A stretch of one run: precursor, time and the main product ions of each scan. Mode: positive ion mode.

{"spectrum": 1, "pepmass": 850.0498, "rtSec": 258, "peak_list": [[820.2186, 49], [809.0035, 65], [808.0011, 1000], [789.9901, 68], [780.8258, 48], [749.8947, 50], [732.9200, 52], [724.4654, 46], [705.9569, 50], [702.9517, 52], [698.7427, 55], [693.9678, 93], [682.9339, 50], [680.6859, 59], [648.7613, 59], [638.2862, 55], [593.9474, 104], [588.8954, 57], [558.7141, 54], [534.9554, 120], [517.9967, 72], [516.0895, 62], [476.0954, 83], [462.9019, 75], [457.9276, 92], [436.6706, 69], [408.0657, 65], [212.9125, 70]]}

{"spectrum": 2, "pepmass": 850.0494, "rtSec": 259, "peak_list": [[846.5189, 57], [809.0110, 80], [808.0041, 1000], [782.9197, 83], [734.0328, 58], [729.1966, 89], [719.0765, 61], [714.7869, 47], [712.6711, 67], [702.8647, 52], [699.0089, 68], [695.8864, 55], [694.2483, 61], [673.8288, 104], [660.7739, 59], [628.9000, 61], [622.6367, 63], [598.4407, 73], [591.2495, 56], [519.0009, 49], [513.0143, 51], [510.0510, 91], [499.0982, 85], [498.7690, 51], [489.8272, 64], [435.2450, 49], [335.0039, 58], [305.9651, 107]]}

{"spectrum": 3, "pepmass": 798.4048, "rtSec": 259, "peak_list": [[717.0004, 185], [653.8248, 111], [619.9302, 124], [615.8978, 141], [603.2858, 119], [592.1850, 122], [591.0513, 161], [589.9484, 120], [562.2504, 117], [561.3080, 411], [560.3032, 1000], [543.2830, 167], [541.0168, 226], [536.5049, 150], [535.2415, 128], [524.2808, 130], [518.3892, 130], [515.1432, 182], [514.2460, 139], [506.7755, 124], [502.2758, 122], [472.2439, 233], [346.1651, 126], [294.8326, 167], [286.1532, 335], [275.9608, 137], [256.1813, 148], [254.9472, 128]]}

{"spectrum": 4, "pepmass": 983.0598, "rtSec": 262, "peak_list": [[951.4054, 135], [922.9863, 107], [922.0045, 1000], [884.9401, 125], [856.9543, 98], [847.7501, 161], [833.1343, 112], [831.0964, 101], [800.1866, 96], [793.7241, 96], [792.7016, 135], [789.7051, 135], [764.9740, 146], [761.8184, 140], [753.8340, 98], [751.1846, 119], [729.2198, 128], [709.7440, 104], [699.1312, 133], [684.0951, 114], [673.1117, 119], [669.4809, 195], [659.1442, 107], [618.8674, 163], [587.9102, 96], [586.8544, 96], [256.1346, 213], [201.9352, 101]]}

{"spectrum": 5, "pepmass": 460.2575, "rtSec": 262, "peak_list": [[460.2591, 1000], [436.2969, 26], [427.1223, 30], [425.8794, 45], [403.2329, 87], [402.2267, 117], [401.2172, 62], [399.8520, 56], [380.9496, 40], [378.8858, 19], [345.1398, 33], [340.0258, 34], [338.8265, 32], [337.1906, 44], [331.2229, 26], [331.1296, 42], [324.2070, 39], [317.1717, 20], [302.2063, 35], [278.0807, 20], [260.9385, 28], [252.1011, 32], [224.1315, 64], [219.9515, 42], [216.9758, 41], [210.0929, 33], [208.0625, 44], [174.1304, 81]]}

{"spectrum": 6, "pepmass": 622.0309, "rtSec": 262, "peak_list": [[622.0280, 1000], [558.2923, 98], [558.0159, 82], [540.0035, 249], [525.1025, 94], [513.0363, 113], [507.5578, 133], [507.2031, 110], [507.0723, 145], [493.9929, 94], [487.5709, 120], [482.0862, 98], [480.8722, 148], [478.0015, 82], [477.2546, 105], [471.9806, 80], [453.0065, 129], [452.8600, 101], [442.8368, 140], [419.2195, 111], [411.4039, 133], [387.9013, 85], [376.9997, 82], [357.4123, 123], [350.8486, 135], [347.1474, 102], [315.9525, 136], [262.9744, 165]]}

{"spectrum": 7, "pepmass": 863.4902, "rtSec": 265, "peak_list": [[322.1702, 133], [321.1668, 844], [304.1609, 153], [303.1557, 1000]]}

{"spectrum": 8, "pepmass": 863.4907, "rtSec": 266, "peak_list": [[322.1699, 125], [321.1674, 842], [304.1585, 131], [303.1565, 1000]]}

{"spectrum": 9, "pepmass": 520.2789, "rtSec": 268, "peak_list": [[520.2747, 1000], [509.9171, 156], [501.3251, 165], [493.3001, 269], [492.2675, 176], [477.2631, 152], [476.2514, 351], [475.1918, 135], [460.2657, 215], [431.2242, 128], [430.2273, 212], [429.2184, 583], [389.9671, 156], [386.2161, 158], [372.1499, 148], [348.9450, 121], [341.0233, 130], [336.9958, 206], [332.8668, 128], [330.9486, 208], [319.0120, 172], [292.1581, 172], [285.0268, 126], [260.8354, 121], [232.1735, 163], [217.1601, 128], [216.9509, 163], [210.1512, 137]]}

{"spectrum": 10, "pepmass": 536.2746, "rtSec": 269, "peak_list": [[536.2712, 1000], [533.4248, 23], [505.1716, 31], [502.2605, 31], [478.0354, 22], [477.2495, 54], [476.2498, 233], [468.2060, 41], [448.2760, 27], [440.9571, 47], [418.2234, 31], [396.8524, 25], [392.6585, 42], [388.7764, 29], [387.0921, 50], [379.1820, 36], [344.1605, 34], [338.1067, 29], [333.1957, 24], [310.1319, 28], [309.9942, 30], [295.1270, 46], [280.9937, 37], [275.9966, 29], [239.1229, 28], [236.1467, 20], [209.1125, 44], [201.1564, 40]]}

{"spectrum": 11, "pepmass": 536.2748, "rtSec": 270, "peak_list": [[536.2751, 1000], [534.3162, 20], [519.1033, 18], [519.0179, 24], [477.2644, 80], [476.2545, 265], [475.2621, 16], [463.2214, 21], [444.0333, 22], [433.2038, 20], [432.8675, 19], [417.2227, 46], [416.9933, 18], [396.4509, 25], [386.1892, 16], [382.9469, 17], [378.0682, 17], [369.9493, 19], [366.8821, 23], [360.9897, 20], [350.0093, 28], [330.1031, 17], [307.9984, 26], [284.0300, 16], [266.9846, 18], [259.1519, 18], [241.0568, 21], [236.1440, 36]]}

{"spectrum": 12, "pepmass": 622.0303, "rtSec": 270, "peak_list": [[622.0237, 1000], [619.3067, 118], [563.9867, 125], [562.3180, 109], [558.0116, 173], [542.9559, 95], [540.0076, 257], [502.9051, 106], [477.4698, 131], [476.2547, 97], [459.0577, 196], [455.9891, 94], [455.0500, 146], [449.7658, 130], [411.9829, 101], [410.0668, 116], [408.1509, 156], [396.9514, 168], [394.8974, 119], [394.0167, 104], [393.9762, 100], [368.9143, 226], [329.9604, 152], [329.1855, 106], [246.9105, 112], [223.9502, 167], [195.0773, 177], [192.8402, 106]]}

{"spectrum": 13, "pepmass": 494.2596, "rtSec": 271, "peak_list": [[494.2644, 876], [478.2492, 128], [477.2502, 136], [476.2515, 658], [468.1332, 113], [446.1814, 122], [433.2053, 103], [429.0568, 107], [420.2362, 274], [419.3539, 109], [419.2315, 709], [418.9067, 160], [418.2252, 622], [417.2172, 1000], [408.1909, 95], [406.2435, 111], [403.2155, 113], [383.1705, 103], [375.1645, 83], [372.0980, 114], [313.0201, 109], [302.1857, 95], [299.1851, 102], [254.2071, 126], [215.0921, 91], [213.1145, 137], [191.1149, 88], [176.1255, 136]]}

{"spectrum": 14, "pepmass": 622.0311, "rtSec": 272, "peak_list": [[622.0284, 1000], [588.3271, 86], [585.3211, 119], [567.2707, 81], [565.2141, 127], [558.0329, 91], [554.3290, 65], [552.1998, 89], [540.0586, 79], [540.0110, 176], [531.1868, 99], [506.0508, 104], [457.9988, 94], [451.9515, 112], [428.9753, 72], [428.8158, 104], [428.0483, 66], [417.2031, 128], [369.0159, 141], [358.9912, 112], [344.8607, 90], [344.1251, 143], [314.0161, 119], [309.1968, 163], [303.0321, 122], [269.1011, 86], [220.2139, 82], [199.0301, 100]]}

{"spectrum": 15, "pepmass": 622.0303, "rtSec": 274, "peak_list": [[622.0223, 1000], [605.3400, 149], [540.0141, 90], [539.1983, 98], [528.1929, 100], [508.8945, 132], [475.9898, 115], [455.9836, 176], [450.9594, 130], [446.8860, 142], [442.9844, 98], [418.2301, 97], [417.2173, 144], [416.9450, 139], [415.9673, 80], [411.8246, 110], [406.8797, 114], [403.8427, 95], [388.9840, 100], [354.9544, 117], [352.9800, 117], [351.9563, 163], [349.9547, 166], [312.9434, 81], [288.0745, 161], [264.0377, 192], [239.1310, 114], [222.1146, 120]]}

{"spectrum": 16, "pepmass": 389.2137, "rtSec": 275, "peak_list": [[377.1929, 98], [360.1351, 112], [345.2198, 45], [331.2126, 122], [328.0099, 56], [319.0901, 137], [314.8487, 92], [302.0474, 83], [284.1788, 126], [282.9630, 158], [270.1004, 117], [268.0429, 204], [259.1169, 117], [254.1376, 80], [253.1423, 172], [239.0980, 128], [225.9317, 78], [222.9975, 103], [214.0403, 167], [207.1082, 100], [177.0890, 1000], [171.0608, 90]]}

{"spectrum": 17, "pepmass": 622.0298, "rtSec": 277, "peak_list": [[622.0351, 1000], [601.2728, 103], [581.0375, 107], [558.0237, 107], [540.0056, 333], [495.1953, 101], [484.0238, 125], [476.2644, 120], [475.9511, 133], [459.9142, 133], [456.0008, 204], [436.1483, 109], [430.9429, 124], [413.9625, 122], [410.9874, 110], [407.2749, 96], [404.9774, 124], [394.0146, 84], [391.3799, 88], [373.0428, 141], [359.9442, 144], [354.9464, 127], [354.9066, 187], [337.1155, 137], [334.3347, 105], [279.0863, 163], [239.1351, 96], [182.9740, 129]]}

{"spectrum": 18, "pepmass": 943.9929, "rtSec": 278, "peak_list": [[943.9871, 1000], [912.2697, 79], [867.9150, 113], [852.7025, 87], [834.6661, 83], [830.3271, 73], [820.5109, 72], [775.0846, 76], [770.0518, 98], [765.9725, 99], [746.7632, 73], [739.6311, 104], [737.1574, 123], [728.9848, 110], [708.7987, 98], [665.6995, 80], [653.9834, 75], [625.9017, 96], [616.6823, 76], [612.8203, 84], [599.8802, 75], [583.9585, 71], [556.6373, 138], [531.2802, 111], [523.1191, 92], [465.0081, 109], [309.1254, 107], [278.2456, 77]]}

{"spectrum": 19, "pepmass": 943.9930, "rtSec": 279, "peak_list": [[943.9906, 1000], [922.0134, 146], [846.2567, 118], [776.7442, 144], [743.8436, 127], [724.3627, 140], [723.2396, 152], [722.3385, 137], [714.6749, 188], [677.2404, 190], [645.0338, 256], [610.1124, 125], [593.9931, 190], [563.1959, 123], [555.1275, 139], [538.8776, 150], [517.0704, 167], [507.4899, 177], [479.8564, 118], [476.2251, 146], [441.3146, 135], [436.9348, 129], [368.9825, 148], [358.7223, 127], [337.1030, 139], [290.9616, 197], [259.1255, 127], [229.9568, 121]]}

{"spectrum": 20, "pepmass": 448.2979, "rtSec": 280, "peak_list": [[448.2947, 1000], [445.7418, 109], [445.2586, 63], [432.2675, 69], [417.2707, 89], [416.2718, 109], [403.2643, 107], [402.1277, 68], [386.2314, 220], [375.2573, 69], [357.2180, 63], [355.0783, 87], [350.1696, 130], [339.1629, 97], [323.2228, 69], [310.8928, 101], [288.9531, 85], [254.8962, 97], [250.9465, 80], [242.9368, 109], [230.9154, 105], [213.1627, 122], [207.0971, 105], [168.9835, 130]]}

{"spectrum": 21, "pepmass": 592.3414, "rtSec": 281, "peak_list": [[574.0872, 94], [571.3585, 102], [537.2273, 70], [517.2131, 81], [477.2504, 194], [476.2559, 1000], [475.9203, 123], [459.0493, 72], [456.0420, 118], [444.1326, 108], [443.1040, 63], [433.2159, 82], [425.0005, 67], [401.1560, 105], [400.1839, 74], [396.0274, 79], [394.8257, 107], [386.9444, 81], [386.7320, 89], [367.3344, 90], [353.9325, 62], [347.8709, 122], [342.2172, 157], [338.0945, 69], [327.6760, 100], [307.9757, 70], [301.0920, 58], [266.8907, 115]]}

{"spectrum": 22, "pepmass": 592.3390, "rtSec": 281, "peak_list": [[592.3418, 199], [537.2433, 94], [534.5901, 76], [524.1140, 77], [519.6521, 78], [506.1920, 98], [488.8935, 79], [482.7893, 82], [481.9996, 115], [478.2644, 106], [477.2616, 209], [476.2545, 1000], [445.7399, 104], [437.0031, 104], [412.2035, 91], [398.0508, 76], [393.0168, 92], [360.8748, 77], [348.1425, 82], [336.1591, 74], [334.2446, 74], [328.1049, 73], [317.9197, 83], [315.1651, 84], [292.1435, 87], [229.0381, 99], [211.1429, 78], [204.1018, 95]]}

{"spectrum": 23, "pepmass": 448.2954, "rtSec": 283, "peak_list": [[448.2953, 1000], [446.2855, 44], [445.2892, 47], [432.1662, 42], [432.1134, 65], [430.2291, 49], [429.2074, 41], [421.2968, 78], [420.2941, 45], [410.2553, 51], [393.0321, 36], [390.2661, 43], [389.2571, 101], [387.2477, 43], [384.9269, 47], [383.9761, 36], [378.2077, 53], [374.1720, 35], [348.9811, 51], [283.2589, 42], [283.1426, 58], [273.0116, 65], [246.8512, 35], [238.8880, 58], [235.0929, 48], [232.7707, 42], [225.1057, 64], [177.0852, 82]]}

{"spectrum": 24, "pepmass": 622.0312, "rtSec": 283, "peak_list": [[584.9668, 477], [572.2946, 383], [566.0486, 636], [558.0013, 495], [545.2288, 383], [540.0047, 561], [530.9648, 944], [508.9563, 617], [499.1387, 701], [477.9969, 449], [470.9790, 579], [464.8498, 505], [460.2798, 589], [457.1637, 785], [456.8773, 841], [449.4423, 421], [421.9667, 533], [389.0336, 776], [385.2555, 636], [335.1505, 776], [329.1686, 860], [316.0046, 467], [308.2440, 346], [287.1512, 963], [251.1570, 523], [222.9163, 449], [219.0499, 523], [211.0953, 1000]]}

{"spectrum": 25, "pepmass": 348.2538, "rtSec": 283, "peak_list": [[346.2720, 138], [333.1413, 167], [330.2005, 147], [311.1895, 95], [301.1315, 140], [281.0883, 82], [245.1500, 154], [233.1928, 54], [222.9339, 167], [221.1726, 93], [220.1761, 298], [219.1715, 1000], [216.9038, 100], [203.1399, 251], [188.9210, 161], [173.0061, 201]]}

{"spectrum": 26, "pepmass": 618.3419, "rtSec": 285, "peak_list": [[618.3345, 198], [574.3461, 36], [573.3375, 44], [543.3026, 36], [542.2893, 116], [502.2976, 40], [497.0679, 41], [478.2720, 94], [440.2387, 43], [426.2414, 98], [418.4276, 43], [408.2225, 50], [402.0723, 43], [388.2225, 41], [316.1545, 40], [298.1463, 40], [287.1484, 235], [286.1412, 1000], [251.1447, 54], [242.1618, 48], [237.1206, 48], [228.1035, 115], [226.1249, 65], [216.1570, 39], [212.1076, 102], [210.0998, 90], [199.1128, 58], [184.1084, 80]]}

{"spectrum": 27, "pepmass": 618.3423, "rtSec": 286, "peak_list": [[618.3420, 179], [616.2649, 43], [560.2972, 49], [559.2363, 46], [543.3091, 67], [542.2899, 91], [478.2769, 70], [472.2498, 75], [427.2360, 51], [426.2422, 170], [408.2216, 44], [382.6973, 61], [378.2597, 42], [287.1474, 113], [286.1438, 1000], [263.1223, 41], [243.1366, 119], [240.1405, 40], [237.1168, 42], [228.1015, 69], [224.1083, 44], [215.0945, 77], [213.1356, 47], [212.1041, 192], [201.1251, 72], [184.0790, 40], [183.1179, 61], [169.0894, 45]]}

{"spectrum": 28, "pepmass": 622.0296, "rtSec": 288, "peak_list": [[622.0258, 1000], [619.2581, 97], [605.1300, 90], [586.3548, 112], [562.9958, 104], [559.0292, 101], [538.9409, 135], [537.0250, 96], [524.7369, 93], [521.7087, 109], [500.9805, 123], [484.3013, 127], [470.8767, 146], [445.0290, 123], [440.7897, 113], [419.0520, 118], [413.1900, 123], [394.9706, 104], [367.0026, 104], [315.0681, 126], [311.9614, 137], [288.8891, 132], [283.1518, 189], [261.1157, 149], [256.0520, 130], [241.2562, 97], [217.1407, 101], [211.0642, 88]]}

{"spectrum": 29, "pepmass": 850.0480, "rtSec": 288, "peak_list": [[809.0094, 204], [808.0043, 1000], [732.6016, 97], [724.7885, 99], [722.9495, 81], [722.6332, 121], [686.2852, 103], [684.9735, 81], [676.0825, 75], [675.9716, 76], [661.2521, 175], [655.9913, 111], [620.8027, 151], [597.0021, 115], [595.0866, 106], [571.1579, 103], [523.4578, 97], [505.0813, 87], [502.8252, 90], [474.7958, 103], [417.1357, 82], [371.0084, 100], [359.2333, 106], [357.0848, 97], [337.2586, 112], [304.9473, 94], [251.1232, 124], [232.0428, 99]]}

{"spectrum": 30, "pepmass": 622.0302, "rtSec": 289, "peak_list": [[622.0306, 1000], [619.3124, 155], [567.9952, 119], [566.3076, 100], [566.0121, 129], [541.0066, 172], [525.9720, 135], [509.2812, 112], [502.2927, 95], [501.0906, 155], [465.0905, 150], [455.9885, 166], [446.8459, 138], [441.0704, 110], [434.9745, 103], [426.7697, 91], [419.9225, 172], [419.1320, 114], [413.9301, 128], [405.0834, 114], [401.9451, 100], [397.9424, 93], [360.1710, 121], [336.9486, 172], [333.2011, 184], [265.1976, 178], [217.0913, 105], [203.1381, 136]]}

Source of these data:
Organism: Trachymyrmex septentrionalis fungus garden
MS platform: maXis
Sample: material: fungus garden; extract: dichloromethane/methanol; method: C18 reversed phase, ESI, maXis Q-TOF
Title: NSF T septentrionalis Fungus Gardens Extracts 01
